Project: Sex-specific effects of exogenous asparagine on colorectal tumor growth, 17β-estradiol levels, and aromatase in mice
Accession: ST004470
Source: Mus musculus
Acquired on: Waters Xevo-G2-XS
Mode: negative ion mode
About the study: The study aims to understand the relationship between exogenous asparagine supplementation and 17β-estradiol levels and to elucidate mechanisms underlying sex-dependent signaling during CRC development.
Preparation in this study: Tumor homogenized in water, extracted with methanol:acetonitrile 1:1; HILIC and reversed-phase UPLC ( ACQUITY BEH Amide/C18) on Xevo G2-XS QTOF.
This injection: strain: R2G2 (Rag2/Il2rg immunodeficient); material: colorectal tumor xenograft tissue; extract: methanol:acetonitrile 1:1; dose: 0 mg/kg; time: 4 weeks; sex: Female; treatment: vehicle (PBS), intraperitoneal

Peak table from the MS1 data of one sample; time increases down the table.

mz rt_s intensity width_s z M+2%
757.553 85 1.0e3 3 - -
763.550 85 1.8e3 5 - -
812.572 85 1.8e3 3 - -
845.641 85 1.4e3 18 - -
859.701 85 1.2e3 4 - -
397.223 85 1.0e3 8 - -
923.704 85 9.2e2 3 - -
214.069 85 7.6e3 109 - -
461.265 85 5.9e3 23 - -
810.675 85 4.1e3 26 - -
858.513 85 1.0e3 10 - -
868.684 86 4.8e3 21 1 -
734.528 86 2.2e3 15 - -
717.468 86 2.2e3 24 - -
859.526 86 1.5e3 11 - -
932.650 86 9.2e2 5 - -
758.575 86 8.0e3 20 - -
870.697 86 3.6e3 14 - -
747.795 86 2.5e3 13 - -
760.578 86 2.2e3 5 - -
902.594 86 2.2e3 21 - -
756.559 86 2.1e3 10 - -
780.630 86 1.3e3 12 1 -
867.667 86 1.1e3 18 - -
650.643 86 9.5e2 8 - -
783.517 86 1.1e3 6 - -
1005.758 86 9.7e2 6 - -
157.084 86 9.4e2 11 - -
850.585 87 2.3e3 7 - -
964.775 87 1.3e3 5 - -
284.264 87 1.2e3 4 - -
712.989 87 1.2e3 3 - -
238.035 87 9.9e2 5 - -
282.251 87 2.4e3 2 - -
937.531 87 1.7e3 7 1 -
842.664 87 1.5e3 14 - -
280.235 87 1.4e3 2 - -
702.534 87 1.4e3 6 - -
697.540 87 1.2e3 15 - -
736.521 87 1.1e3 6 - -
787.534 87 9.9e2 3 - -
872.669 87 2.5e3 10 - -
832.493 87 2.0e3 17 - -
733.503 87 1.4e3 8 - -
757.562 87 1.0e3 4 - -
972.683 87 9.4e2 5 1 -
761.540 88 8.1e3 19 - -
719.483 88 6.5e3 22 1 -
166.049 88 4.6e3 20 - -
759.519 88 3.8e3 2 - -
598.531 88 1.1e3 4 - -
783.652 88 9.7e2 15 - -
696.537 88 2.8e3 16 - -
863.590 88 2.1e3 10 - -
911.542 88 1.6e3 9 - -
1006.769 88 1.2e3 3 - -
407.255 88 1.2e3 6 - -
907.618 88 1.0e3 4 - -
978.751 88 9.8e2 4 - -
397.228 88 9.3e2 3 - -
933.519 88 9.2e2 6 - -
860.576 88 3.4e3 16 - -
874.578 88 1.4e3 1 - -
939.765 88 1.2e3 2 - -
858.690 89 2.2e3 10 - -
900.590 89 1.8e3 3 - -
843.525 89 9.8e2 3 - -
828.583 89 2.6e3 2 - -
280.232 89 1.7e3 4 - -
782.645 89 1.5e3 15 - -
327.216 89 1.5e3 5 - -
287.219 89 1.3e3 16 - -
945.715 89 1.1e3 4 - -
137.008 89 1.0e3 9 - -
816.506 90 1.4e3 4 - -
284.267 90 1.3e3 3 - -
712.629 90 1.3e3 6 - -
699.555 90 5.0e3 20 - -
246.104 90 1.4e3 4 - -
884.532 90 1.3e3 16 - -
912.550 90 1.1e3 2 1 -
757.563 90 1.0e3 6 - -
265.147 90 4.0e3 5 - -
825.582 90 1.6e3 9 - -
833.501 90 1.5e3 14 - -
908.632 90 1.0e3 15 - -
248.971 91 9.8e3 117 - -
745.612 91 1.4e3 4 - -
845.651 91 1.2e3 4 - -
843.629 91 1.1e3 3 - -
962.535 91 9.8e2 12 - -
945.723 91 1.2e3 6 - -
668.609 91 1.1e3 4 - -
1069.611 91 1.0e3 5 - -
158.059 92 6.6e3 48 - -
825.577 92 1.9e3 3 - -
939.547 92 1.4e3 8 1 -
212.223 92 1.1e3 10 - -
964.553 92 1.0e3 4 - -
929.632 92 9.6e2 8 - -
